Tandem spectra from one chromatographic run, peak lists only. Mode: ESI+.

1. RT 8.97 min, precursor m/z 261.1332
m/e:
107.0491, 145.0763, 156.8928, 161.1339, 177.8828, 186.9812, 188.9243, 194.0155, 198.9138, 203.1379, 205.0941, 220.0172, 220.1353, 221.1552, 222.1863, 229.8485, 241.9768, 244.1953, 245.8121, 253.1423, 257.7672, 258.9476, 259.1559, 259.2812, 261.1309
Abund:
65, 115, 79, 81, 42, 69, 81, 62, 60, 99, 97, 85, 99, 72, 72, 136, 79, 92, 67, 113, 42, 58, 62, 109, 999

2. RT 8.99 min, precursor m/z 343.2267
m/e:
105.0345, 109.1035, 155.0857, 155.9966, 163.0723, 181.9349, 184.0752, 211.9537, 212.8993, 215.0916, 218.0702, 232.9363, 239.8823, 250.9464, 273.2502, 275.1120, 300.8542, 301.0752, 305.2298, 305.2611, 312.8672, 313.6739, 324.0004, 324.2959, 326.3006, 339.1436, 341.2055, 343.2228
Abund:
156, 143, 85, 131, 131, 135, 181, 135, 91, 116, 89, 104, 114, 110, 75, 96, 116, 81, 85, 106, 112, 114, 106, 73, 187, 66, 193, 999

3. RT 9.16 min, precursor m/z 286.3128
m/e:
95.0818, 104.1074, 105.0703, 121.0705, 123.1134, 125.0048, 136.9287, 176.8914, 180.9590, 184.0736, 185.0891, 240.0968, 241.1940, 243.2165, 245.1509, 247.2462, 252.9522, 263.0242, 264.1001, 268.1467, 269.3082, 271.1158, 275.7725, 277.1508, 278.0974, 280.2256, 284.2947, 286.3095
Abund:
33, 37, 44, 46, 38, 42, 56, 33, 35, 45, 37, 65, 44, 50, 29, 37, 34, 35, 37, 37, 37, 31, 48, 80, 45, 36, 29, 999

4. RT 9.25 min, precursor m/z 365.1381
m/e:
115.0360, 133.0995, 141.0913, 145.0212, 155.1056, 156.9950, 162.9275, 217.9028, 225.0822, 238.1655, 239.8855, 250.9780, 270.0554, 286.3152, 292.9808, 301.2100, 303.1681, 320.8736, 321.1161, 325.8696, 333.2869, 339.2208, 350.3212, 350.9957, 351.2866, 362.9943, 363.2088, 365.1363
Abund:
93, 124, 78, 127, 109, 82, 98, 115, 80, 166, 115, 107, 75, 78, 89, 93, 87, 91, 120, 107, 102, 104, 107, 158, 78, 89, 93, 999

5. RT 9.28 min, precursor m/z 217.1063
m/e:
113.9988, 163.1435, 172.0938, 173.0952, 176.9736, 177.1219, 187.0874, 192.9995, 195.2289, 195.9553, 215.1296, 217.1040
Abund:
62, 73, 68, 86, 73, 89, 118, 55, 33, 48, 84, 999

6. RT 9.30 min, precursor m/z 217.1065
m/e:
98.9591, 114.9676, 134.1115, 136.9869, 147.0123, 179.9965, 192.0164, 198.1846, 203.9811, 215.2170, 217.1046
Abund:
79, 46, 115, 112, 126, 68, 88, 101, 102, 110, 999

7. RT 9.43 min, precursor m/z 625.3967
m/e:
185.0132, 227.9208, 250.9778, 269.9445, 274.9350, 289.9370, 291.9437, 327.2502, 351.2042, 351.9654, 352.9409, 373.9596, 393.9750, 394.9658, 413.9767, 415.9405, 415.9717, 416.9720, 455.9836, 475.9926, 477.9876, 494.0349, 540.0059, 541.0031, 558.0147, 622.0282, 623.0308, 625.3893
Abund:
42, 36, 39, 103, 54, 60, 41, 39, 36, 101, 36, 42, 58, 41, 51, 37, 48, 41, 74, 50, 69, 38, 92, 73, 123, 999, 340, 151

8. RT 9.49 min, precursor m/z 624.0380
m/e:
269.9336, 331.9545, 349.9614, 373.9673, 393.9684, 413.9763, 415.9745, 455.9845, 457.9803, 475.9933, 477.9868, 540.0033, 558.0114, 622.0299, 624.0417
Abund:
22, 31, 22, 20, 60, 40, 34, 44, 20, 27, 52, 134, 40, 999, 32

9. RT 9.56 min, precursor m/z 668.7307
m/e:
133.0891, 166.0927, 188.0986, 232.1412, 251.1798, 287.1711, 298.9415, 325.2166, 327.0597, 331.1792, 332.9672, 355.2365, 365.1359, 365.2195, 366.1378, 463.2989, 509.0504, 518.9496, 560.0318, 560.7950, 577.7559, 581.0229, 604.1945, 625.3527, 639.3704, 643.0139, 654.0472, 665.0615
Abund:
175, 110, 126, 143, 84, 138, 96, 94, 114, 93, 98, 110, 999, 82, 253, 103, 171, 98, 98, 101, 122, 108, 110, 86, 96, 91, 100, 105

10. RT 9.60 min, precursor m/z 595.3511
m/e:
121.0651, 133.0856, 137.0522, 144.0807, 177.1073, 182.0959, 197.9774, 199.1609, 208.0746, 209.1094, 254.1438, 276.1594, 291.2309, 333.2090, 365.1334, 368.2035, 374.8821, 405.7087, 442.0107, 494.9955, 551.3105, 556.9745, 567.3270, 570.9592, 571.6441, 593.3466, 593.6698, 595.3497
Abund:
129, 138, 144, 155, 264, 133, 129, 140, 127, 135, 148, 292, 217, 148, 215, 187, 150, 176, 146, 165, 165, 140, 127, 159, 144, 125, 157, 999

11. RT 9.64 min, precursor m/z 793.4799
m/e:
107.9653, 124.0839, 147.0896, 172.1173, 177.1272, 184.0698, 309.1855, 322.1939, 335.2809, 472.3167, 519.9067, 554.3663, 558.9445, 605.2514, 622.0377, 659.0090, 663.3433, 702.0586, 725.8062, 730.1556, 743.4501, 744.9702, 749.9651, 750.4650, 790.4691, 790.9710, 791.4788, 793.4717
Abund:
229, 320, 288, 221, 297, 229, 234, 284, 252, 212, 212, 351, 243, 225, 261, 212, 279, 234, 239, 225, 243, 239, 275, 229, 324, 266, 234, 999

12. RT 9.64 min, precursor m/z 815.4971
m/e:
135.0027, 184.0731, 185.0730, 195.1343, 265.1589, 291.2359, 365.1335, 441.2831, 463.2647, 515.2749, 526.8911, 529.3231, 571.1733, 605.3690, 644.3318, 665.9087, 693.8565, 701.9584, 705.8181, 731.5114, 737.7794, 747.3459, 748.2928, 779.3846, 797.0349, 802.9678, 813.0042, 815.4880
Abund:
88, 790, 86, 97, 103, 117, 90, 88, 121, 107, 113, 103, 100, 96, 97, 94, 90, 86, 92, 107, 127, 96, 96, 100, 90, 97, 149, 999

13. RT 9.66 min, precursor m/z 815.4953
m/e:
105.1080, 135.0004, 163.1460, 184.0756, 185.0757, 186.0734, 188.1093, 322.1868, 338.9862, 365.1321, 366.1444, 371.1693, 420.2193, 482.9467, 499.0021, 556.6414, 570.6171, 708.4272, 749.2242, 750.4395, 771.9653, 772.9586, 774.8132, 791.9022, 812.4644, 813.4915, 813.6774, 815.4851
Abund:
139, 118, 116, 999, 130, 121, 151, 134, 160, 243, 132, 116, 134, 155, 153, 137, 179, 130, 137, 160, 139, 137, 134, 121, 118, 155, 239, 649

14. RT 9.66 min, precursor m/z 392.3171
m/e:
149.0196, 184.0780, 194.1958, 226.9161, 236.1550, 239.9317, 248.0920, 260.9435, 263.9839, 283.8957, 291.2291, 298.0544, 308.8462, 331.0490, 334.6690, 340.9972, 349.0075, 351.9508, 360.9648, 367.3640, 373.1926, 373.2541, 373.9581, 383.1582, 389.2751, 392.3127
Abund:
98, 102, 108, 108, 92, 106, 83, 122, 102, 112, 94, 71, 65, 102, 67, 116, 96, 79, 102, 110, 85, 85, 83, 71, 67, 999

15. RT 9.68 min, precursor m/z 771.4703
m/e:
155.1031, 181.0555, 248.2143, 287.1846, 296.1848, 306.2599, 339.2977, 365.1344, 375.2099, 416.9456, 427.1134, 431.9309, 432.2205, 441.2246, 461.2707, 463.2775, 507.8164, 551.3621, 609.2189, 629.1208, 708.0670, 712.8358, 713.0005, 727.4415, 728.4250, 768.8859, 768.9935, 769.4821
Abund:
550, 830, 561, 786, 617, 707, 572, 595, 640, 561, 550, 651, 595, 763, 729, 786, 640, 786, 550, 651, 561, 786, 583, 718, 617, 718, 707, 999

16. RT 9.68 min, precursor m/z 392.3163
m/e:
162.9453, 193.9934, 202.9848, 220.9628, 237.9536, 250.1746, 265.0196, 267.0972, 287.9913, 295.1889, 299.9885, 311.9633, 319.0047, 320.0968, 321.1160, 334.9202, 339.0998, 348.9926, 354.9328, 355.1878, 355.9571, 358.0252, 363.9959, 369.7213, 370.0428, 371.2650, 386.9932, 392.3130
Abund:
121, 110, 117, 96, 117, 117, 137, 107, 123, 101, 144, 98, 114, 151, 105, 162, 165, 155, 153, 149, 117, 103, 183, 135, 98, 123, 105, 999

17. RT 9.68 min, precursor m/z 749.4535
m/e:
115.0765, 199.1244, 235.1895, 243.1174, 247.2043, 265.1622, 365.1333, 375.7266, 393.0064, 405.2791, 409.1958, 450.7820, 466.9558, 499.3222, 532.3183, 643.9984, 683.9110, 700.0878, 706.4368, 712.3780, 713.4310, 745.7200, 746.4266, 746.9628, 747.4083, 747.4982, 747.8356, 749.4484
Abund:
51, 48, 45, 57, 51, 48, 108, 52, 45, 79, 50, 53, 53, 46, 51, 64, 49, 46, 45, 46, 55, 45, 49, 48, 48, 62, 47, 999

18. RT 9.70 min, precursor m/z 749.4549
m/e:
124.0814, 146.0942, 167.1098, 168.1044, 178.1164, 179.1272, 184.0725, 198.9643, 291.2188, 292.2381, 365.1392, 366.1310, 404.2816, 406.2910, 406.3423, 407.1964, 411.1263, 457.2614, 480.8275, 618.2758, 705.4238, 706.9498, 712.3915, 712.8544, 746.9675, 747.1171, 747.3674, 749.4452
Abund:
56, 51, 48, 53, 57, 55, 49, 45, 83, 41, 130, 48, 52, 58, 40, 48, 43, 56, 55, 43, 45, 60, 48, 70, 70, 47, 48, 999

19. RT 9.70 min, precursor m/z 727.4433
m/e:
146.0968, 151.0012, 165.0867, 166.0900, 177.1104, 227.2009, 247.2052, 287.1812, 309.1819, 406.2581, 407.1933, 441.9103, 463.8001, 545.7126, 566.9147, 571.3254, 635.0146, 652.9939, 665.4207, 679.4266, 684.4157, 690.3640, 717.0128, 724.9468, 725.4521, 725.4991, 725.9185, 727.4329
Abund:
48, 49, 82, 54, 50, 45, 80, 43, 59, 45, 46, 47, 52, 47, 57, 46, 49, 44, 51, 48, 44, 45, 52, 96, 61, 47, 53, 999

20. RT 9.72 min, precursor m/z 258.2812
m/e:
103.0734, 149.1313, 174.9907, 177.0820, 193.9156, 194.0015, 200.9680, 203.0725, 205.1225, 214.9164, 234.1162, 238.2206, 240.2553, 245.1041, 245.9617, 256.1528, 256.2643, 256.2963, 258.2793
Abund:
102, 142, 112, 130, 120, 118, 69, 75, 108, 90, 102, 128, 102, 49, 96, 126, 83, 88, 999

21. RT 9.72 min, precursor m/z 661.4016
m/e:
121.0628, 144.0711, 146.0967, 159.0714, 221.1343, 243.1482, 247.2066, 268.2953, 341.2071, 353.2099, 365.1313, 394.3289, 463.2900, 470.8729, 479.7806, 482.8107, 577.4185, 581.3296, 583.7986, 598.3441, 598.8686, 601.3355, 603.9591, 617.3572, 621.0746, 657.8084, 658.9273, 661.3926
Abund:
61, 60, 61, 77, 64, 112, 84, 65, 74, 58, 164, 77, 84, 64, 68, 64, 86, 69, 76, 57, 74, 62, 66, 93, 66, 77, 62, 999

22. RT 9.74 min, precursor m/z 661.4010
m/e:
102.0656, 111.0726, 122.0623, 133.0842, 149.1021, 193.1155, 196.0945, 221.1356, 228.9066, 243.1482, 266.1611, 309.1608, 341.2050, 342.2026, 362.9145, 364.9129, 365.1334, 450.2621, 460.0359, 526.9227, 549.2655, 584.5105, 637.8159, 652.7445, 658.7245, 659.0125, 659.4056, 661.3936
Abund:
44, 42, 46, 39, 41, 34, 40, 37, 39, 46, 39, 38, 73, 51, 151, 51, 39, 38, 39, 39, 43, 37, 37, 38, 44, 37, 72, 999

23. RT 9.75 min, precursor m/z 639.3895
m/e:
135.0072, 144.0759, 178.1163, 185.0755, 193.1183, 221.1359, 282.9473, 288.0755, 299.0308, 309.1958, 338.1254, 341.2083, 342.2102, 377.1666, 399.2645, 437.9821, 456.0067, 466.4009, 501.1379, 501.1780, 511.0772, 539.6946, 574.1209, 599.7845, 610.0046, 636.7759, 637.7255, 639.3814
Abund:
61, 59, 69, 67, 65, 72, 59, 65, 59, 59, 69, 274, 113, 66, 61, 86, 61, 92, 62, 64, 69, 67, 67, 60, 61, 62, 68, 999

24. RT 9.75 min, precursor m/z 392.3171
m/e:
97.1010, 174.0889, 184.0778, 190.8708, 220.9597, 226.9129, 231.8895, 236.1548, 244.9795, 250.1713, 264.2845, 268.8889, 291.0183, 292.6877, 308.8949, 320.2497, 331.8820, 334.9200, 339.0042, 347.1432, 349.0047, 350.1719, 351.1483, 370.2493, 388.2859, 390.2993, 390.3553, 392.3117
Abund:
144, 130, 144, 142, 140, 128, 106, 111, 140, 99, 140, 169, 96, 152, 113, 128, 135, 104, 144, 123, 154, 123, 125, 140, 123, 359, 99, 999

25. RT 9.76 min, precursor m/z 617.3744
m/e:
159.9587, 177.1123, 203.1236, 204.9629, 210.1178, 221.1343, 243.1540, 265.1685, 280.1156, 287.1725, 289.2590, 351.9505, 435.9519, 471.0543, 477.9819, 498.7483, 499.1395, 508.2870, 521.4140, 540.0063, 551.3290, 554.3284, 554.8184, 557.1622, 559.1323, 612.1890, 614.3544, 614.6585
Abund:
453, 495, 563, 470, 504, 504, 974, 572, 546, 589, 461, 512, 538, 470, 444, 470, 495, 606, 538, 470, 555, 546, 572, 999, 581, 546, 538, 606

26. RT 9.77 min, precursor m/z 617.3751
m/e:
165.0854, 173.0795, 177.1060, 199.1328, 252.8891, 277.1029, 280.9425, 287.1779, 316.1638, 317.1488, 317.2405, 379.2802, 382.7064, 392.3068, 401.9495, 440.9320, 459.2469, 472.9095, 477.9883, 501.0670, 527.8829, 529.2967, 554.3280, 558.2440, 581.4164, 599.2782, 612.2584, 614.6441
Abund:
999, 617, 628, 572, 786, 741, 550, 584, 617, 640, 550, 640, 662, 584, 550, 550, 550, 550, 584, 584, 741, 662, 572, 572, 674, 628, 853, 864

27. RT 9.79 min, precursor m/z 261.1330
m/e:
114.9207, 160.9874, 182.1094, 190.9535, 196.0082, 210.1237, 212.0871, 217.1073, 219.1325, 220.1353, 222.1851, 232.9364, 239.0755, 258.2787, 259.2007, 259.2809, 261.1308
Abund:
38, 56, 37, 49, 42, 62, 77, 47, 47, 36, 56, 32, 45, 44, 49, 101, 999

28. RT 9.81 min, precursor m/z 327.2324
m/e:
115.0744, 121.0115, 128.0015, 136.9194, 137.0103, 140.0083, 153.0059, 170.9131, 194.1125, 210.0804, 212.8152, 227.1740, 228.8569, 232.9606, 240.0827, 249.0772, 276.9869, 282.1145, 282.2683, 283.2020, 285.2801, 286.2744, 311.3062, 319.9615, 325.1613, 325.2169, 327.2288
Abund:
146, 116, 81, 113, 94, 55, 102, 63, 116, 118, 63, 116, 124, 79, 87, 113, 65, 74, 61, 81, 137, 116, 102, 135, 109, 244, 999

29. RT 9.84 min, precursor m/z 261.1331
m/e:
98.0053, 133.1063, 140.9991, 141.1008, 147.1138, 153.0257, 159.9513, 168.9752, 180.9377, 199.1441, 200.9146, 202.8998, 203.1380, 218.9381, 219.9051, 219.9346, 221.0191, 237.0366, 238.8786, 238.9094, 259.1234, 259.2828, 261.1312
Abund:
57, 53, 87, 28, 60, 61, 68, 61, 69, 47, 66, 62, 56, 63, 47, 43, 61, 53, 49, 57, 78, 259, 999

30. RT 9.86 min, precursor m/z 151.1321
m/e:
91.0560, 106.0649, 107.0743, 120.0796, 122.0973, 134.0964, 135.1042, 136.1071, 137.1075, 151.1309
Abund:
24, 24, 39, 87, 22, 339, 999, 128, 20, 312

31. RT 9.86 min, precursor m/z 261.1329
m/e:
115.0339, 131.0023, 162.9174, 202.1125, 203.1351, 204.1490, 220.9363, 225.1150, 238.9402, 239.0971, 245.1199, 255.0268, 258.2724, 259.2845, 261.1303
Abund:
50, 71, 77, 83, 71, 89, 48, 63, 51, 82, 42, 47, 83, 184, 999

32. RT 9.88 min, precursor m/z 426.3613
m/e:
95.0839, 123.1180, 144.1024, 155.0338, 230.0840, 243.9436, 258.9766, 259.9447, 263.0923, 265.2725, 280.1260, 285.1715, 298.1969, 311.1871, 314.2066, 341.2362, 342.8521, 342.9000, 359.3824, 360.2053, 360.2506, 362.9565, 367.2878, 384.1719, 387.1852, 400.4868, 401.1701, 426.3580
Abund:
96, 88, 99, 60, 99, 72, 94, 65, 66, 85, 66, 62, 71, 72, 74, 57, 60, 62, 112, 94, 82, 71, 137, 62, 68, 56, 65, 999

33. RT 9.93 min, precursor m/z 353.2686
m/e:
101.9471, 140.9164, 156.9451, 160.9243, 184.0672, 186.9730, 221.0487, 221.1434, 227.9366, 251.1357, 253.0854, 261.1429, 262.2600, 295.1973, 311.1940, 312.9976, 313.2124, 313.3075, 316.2842, 319.2251, 332.9600, 333.9812, 334.2977, 335.2809, 350.3137, 351.2083, 351.3090, 353.2661
Abund:
60, 59, 98, 105, 74, 74, 95, 91, 76, 48, 122, 72, 96, 138, 86, 60, 60, 96, 145, 100, 77, 48, 81, 53, 72, 95, 109, 999

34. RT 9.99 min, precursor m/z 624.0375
m/e:
248.9832, 274.9301, 291.9409, 331.9518, 333.9479, 349.9651, 351.9610, 352.9395, 353.9613, 393.9713, 413.9750, 415.9689, 475.9946, 477.9863, 540.0062, 541.0101, 558.0170, 622.0284
Abund:
29, 32, 30, 22, 26, 28, 25, 23, 22, 61, 45, 34, 79, 64, 127, 24, 70, 999

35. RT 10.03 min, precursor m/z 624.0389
m/e:
125.9943, 182.9672, 274.9331, 289.9445, 291.9498, 327.2279, 331.9550, 353.9629, 393.9697, 395.9735, 413.9757, 415.9724, 416.9687, 455.9873, 457.9825, 475.9915, 477.9857, 540.0054, 558.0131, 622.0289
Abund:
25, 26, 23, 21, 26, 25, 22, 25, 45, 25, 58, 36, 20, 54, 28, 40, 41, 171, 36, 999

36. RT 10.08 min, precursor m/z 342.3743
m/e:
105.0325, 131.9287, 174.1809, 184.0780, 192.0110, 225.1180, 230.2440, 242.9344, 257.0521, 258.9445, 264.8642, 295.1855, 295.9691, 298.1850, 301.1478, 303.1820, 317.2193, 317.8080, 323.2272, 340.2056, 342.3742
Abund:
129, 83, 73, 118, 141, 87, 91, 127, 89, 118, 116, 69, 98, 120, 93, 145, 87, 129, 100, 114, 999

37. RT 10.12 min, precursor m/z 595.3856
m/e:
127.0351, 155.0659, 170.0946, 171.0615, 199.0907, 217.0927, 243.1205, 246.1429, 268.8368, 273.1285, 294.8949, 299.1204, 303.0745, 311.2676, 314.2170, 333.1742, 337.1346, 355.8144, 363.1838, 372.8043, 458.7267, 481.1900, 501.8691, 534.4786, 543.4186, 573.2823, 593.4269, 595.3799
Abund:
31, 21, 26, 54, 29, 23, 24, 28, 32, 22, 21, 26, 31, 23, 24, 22, 24, 31, 22, 22, 24, 23, 27, 22, 24, 26, 34, 999

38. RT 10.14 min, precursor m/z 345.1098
m/e:
119.0644, 138.9577, 145.1003, 156.1382, 157.1371, 163.0748, 165.0760, 189.0415, 189.9291, 230.7999, 252.0953, 276.1430, 282.1747, 298.9174, 304.0350, 306.2216, 332.2304, 336.1451, 342.3693, 343.1283, 343.2289, 343.2617, 343.3701, 345.1060
Abund:
33, 28, 42, 215, 25, 43, 42, 29, 34, 23, 53, 24, 55, 32, 43, 40, 32, 42, 38, 26, 54, 41, 49, 999

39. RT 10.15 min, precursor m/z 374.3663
m/e:
118.0848, 122.0822, 143.8707, 147.9792, 174.9645, 198.9110, 203.1776, 228.8448, 236.9937, 258.8868, 261.9152, 288.9208, 295.1924, 296.0718, 298.9966, 299.2272, 309.9033, 310.9202, 312.3262, 315.1667, 316.7409, 317.9605, 326.3421, 327.3444, 327.6827, 356.3589, 357.1333, 374.3632
Abund:
44, 45, 56, 50, 54, 46, 64, 66, 62, 71, 55, 63, 62, 51, 90, 59, 52, 50, 68, 63, 68, 45, 295, 103, 71, 46, 56, 999

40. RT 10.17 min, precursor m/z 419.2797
m/e:
115.9514, 135.0073, 142.0645, 153.9996, 178.0687, 183.1207, 184.9972, 203.9670, 215.1208, 222.8573, 284.0298, 290.1636, 291.1646, 292.9399, 293.1375, 322.9680, 332.9418, 333.1656, 333.9521, 346.8951, 357.1371, 365.2919, 371.2498, 373.2772, 375.0441, 387.6630, 413.6969, 419.2763
Abund:
37, 64, 60, 32, 55, 56, 70, 62, 61, 37, 61, 84, 52, 44, 55, 40, 37, 56, 28, 34, 70, 48, 55, 45, 57, 53, 29, 999

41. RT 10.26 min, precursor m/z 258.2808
m/e:
97.0972, 119.0796, 136.0755, 147.1042, 151.0381, 174.8988, 186.1060, 196.9121, 204.9802, 207.9657, 213.1638, 214.9225, 215.1122, 219.1149, 222.0203, 222.1063, 235.1286, 250.8205, 256.0003, 256.2710, 258.2810
Abund:
146, 184, 135, 107, 97, 146, 161, 151, 100, 130, 118, 130, 123, 118, 97, 110, 166, 87, 135, 179, 999

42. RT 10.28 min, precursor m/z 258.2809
m/e:
97.9935, 131.0935, 150.9745, 156.8979, 173.1346, 174.1417, 177.1405, 180.0582, 199.8526, 206.1131, 212.0206, 215.9976, 222.9763, 235.0646, 247.8728, 258.2780
Abund:
155, 155, 105, 165, 115, 153, 68, 148, 93, 145, 113, 105, 80, 85, 90, 999

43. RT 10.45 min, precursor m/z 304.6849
m/e:
133.1018, 157.1023, 160.1225, 161.1340, 171.1136, 177.1219, 184.0753, 185.1326, 187.1446, 189.1592, 191.1461, 193.1545, 201.1667, 202.9707, 211.1492, 221.0813, 229.1913, 236.8743, 236.9846, 246.1930, 257.2308, 269.2264, 282.9175, 285.1782, 285.2253, 285.6893, 287.2380, 288.2427
Abund:
999, 628, 283, 264, 377, 195, 207, 295, 295, 264, 308, 377, 773, 402, 308, 270, 232, 327, 270, 226, 327, 327, 314, 458, 232, 232, 320, 427

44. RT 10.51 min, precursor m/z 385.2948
m/e:
167.0842, 172.9512, 188.9238, 189.1098, 195.1482, 224.0621, 244.9298, 254.9313, 255.0934, 266.0833, 294.8949, 309.8717, 318.2941, 325.1765, 328.2299, 331.2046, 341.0044, 343.2204, 344.2462, 346.2541, 346.8876, 349.3049, 356.9866, 363.8858, 364.2997, 370.1576, 383.4152, 385.2912
Abund:
124, 110, 112, 91, 102, 114, 126, 100, 149, 112, 124, 126, 104, 104, 114, 87, 106, 91, 95, 129, 112, 91, 89, 120, 160, 102, 95, 999

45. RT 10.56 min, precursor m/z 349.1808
m/e:
114.0540, 171.0771, 187.1118, 237.9044, 265.1297, 265.9145, 271.8603, 302.1432, 304.1737, 306.0300, 308.7481, 309.0804, 320.9376, 331.3132, 339.6533, 347.2584
Abund:
562, 500, 699, 650, 624, 425, 824, 737, 787, 412, 350, 762, 500, 550, 674, 999

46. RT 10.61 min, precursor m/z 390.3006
m/e:
130.9999, 135.0026, 149.0248, 197.1158, 198.1370, 236.1609, 237.2295, 238.0671, 241.0042, 254.9280, 264.9838, 272.9047, 292.9602, 325.1799, 328.2411, 331.9473, 343.2977, 355.1913, 360.0110, 361.1914, 363.3239, 371.2687, 371.7673, 372.2752, 372.7657, 388.1958, 388.2820, 390.2964
Abund:
39, 40, 50, 50, 59, 47, 43, 53, 50, 38, 50, 53, 38, 38, 38, 47, 37, 52, 72, 58, 45, 39, 52, 65, 37, 49, 43, 999

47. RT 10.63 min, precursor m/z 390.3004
m/e:
100.9689, 128.0307, 135.0027, 149.0171, 167.0327, 192.9110, 200.8891, 224.9567, 236.1610, 253.1391, 254.9567, 265.2140, 277.9317, 282.1379, 300.9785, 301.0441, 303.1819, 325.7114, 330.2708, 332.9381, 342.1999, 348.9888, 361.9371, 370.2495, 371.2535, 372.2682, 373.9695, 390.2965
Abund:
38, 33, 44, 35, 41, 34, 52, 36, 40, 44, 34, 35, 51, 35, 44, 36, 44, 46, 38, 44, 50, 39, 36, 38, 38, 59, 45, 999

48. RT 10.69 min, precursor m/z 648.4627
m/e:
105.1059, 216.0324, 264.2813, 269.2187, 322.2710, 323.2787, 344.2498, 345.2438, 347.0470, 347.2101, 348.1861, 348.2834, 349.0556, 349.1775, 349.2389, 349.2903, 350.1793, 350.3091, 351.1835, 362.2513, 479.0879, 584.2220, 597.8368, 605.0407, 615.3892, 627.0009, 632.4745, 646.5360
Abund:
153, 97, 134, 86, 436, 265, 104, 101, 86, 119, 97, 194, 123, 999, 162, 170, 429, 95, 117, 89, 89, 104, 125, 127, 95, 130, 102, 129

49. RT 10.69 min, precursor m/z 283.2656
m/e:
133.0856, 139.1477, 141.1243, 181.1545, 183.2149, 185.9240, 192.9718, 207.9856, 211.1403, 216.0090, 235.1162, 239.2570, 248.7695, 260.2173, 280.0158, 281.1993, 283.2672
Abund:
576, 461, 846, 525, 436, 512, 653, 692, 564, 346, 756, 756, 384, 384, 359, 397, 999

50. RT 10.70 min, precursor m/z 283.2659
m/e:
110.1057, 112.0838, 125.0911, 169.0941, 197.1410, 203.1379, 204.9601, 209.1353, 260.1018, 268.3084, 270.1011, 283.2641
Abund:
398, 288, 343, 312, 368, 343, 172, 276, 349, 276, 208, 999

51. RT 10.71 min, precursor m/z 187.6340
m/e:
97.9925, 100.0076, 100.9568, 105.9339, 107.9487, 116.0499, 117.9291, 118.0172, 118.9731, 119.0708, 134.0951, 141.9578, 145.9251, 146.8893, 149.1222, 156.8703, 157.0373, 161.8167, 163.9018, 174.8039, 179.1325, 180.9216
Abund:
642, 526, 464, 437, 606, 446, 357, 518, 544, 616, 999, 553, 553, 482, 482, 232, 285, 312, 446, 544, 392, 303

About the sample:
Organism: Veillonella sp. 6127
Mass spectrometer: maXis
Preparation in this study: Biofilm ethyl acetate extraction, then acetonitrile/methanol; UHPLC Kinetex C18 with maXis qTOF, positive ESI, m/z 100-2000, data-dependent MS/MS.
Run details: material: biofilm extract
Data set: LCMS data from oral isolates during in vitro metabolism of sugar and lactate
